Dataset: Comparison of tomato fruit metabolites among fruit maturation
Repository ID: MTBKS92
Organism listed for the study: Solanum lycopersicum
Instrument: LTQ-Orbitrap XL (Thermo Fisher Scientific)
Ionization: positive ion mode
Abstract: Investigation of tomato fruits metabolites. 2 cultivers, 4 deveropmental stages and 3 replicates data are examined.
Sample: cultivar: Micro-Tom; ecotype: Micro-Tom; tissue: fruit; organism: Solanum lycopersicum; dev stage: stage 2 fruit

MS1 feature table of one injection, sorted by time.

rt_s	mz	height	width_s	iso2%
1530	146.053	8.7e4	13	-
1530	131.699	8.5e4	17	-
1530	905.505	8.2e4	21	-
1530	189.700	7.7e4	13	-
1530	417.337	7.4e4	14	-
1530	581.648	7.2e4	14	-
1530	577.949	6.5e4	16	-
1530	1092.507	6.5e4	13	-
1530	189.782	6.1e4	13	-
1530	189.691	5.9e4	12	-
1530	414.316	5.4e4	16	-
1530	199.184	5.1e4	12	-
1530	114.289	4.7e4	14	-
1530	118.786	4.2e4	11	-
1530	475.165	4.1e4	12	-
1532	358.171	2.3e5	19	-
1532	1092.575	2.1e5	10	-
1532	289.092	2.1e5	14	-
1532	539.301	2.1e5	22	-
1532	1034.623	2.0e5	19	-
1532	199.195	1.7e5	12	-
1532	577.659	1.6e5	8	-
1532	355.160	1.6e5	16	-
1532	199.193	1.6e5	14	-
1532	271.081	1.6e5	16	-
1532	421.134	1.3e5	17	-
1532	560.739	1.2e5	17	-
1532	189.723	1.2e5	16	-
1532	1035.498	1.2e5	16	-
1532	577.729	1.1e5	18	-
1532	526.761	1.0e5	11	-
1532	719.878	9.7e4	10	-
1532	577.682	8.6e4	13	-
1532	437.242	8.4e4	16	-
1532	417.343	8.0e4	11	-
1532	577.551	7.7e4	8	-
1532	1086.016	7.5e4	14	-
1532	104.088	7.3e4	12	-
1532	711.696	6.9e4	12	-
1532	217.071	5.9e4	13	-
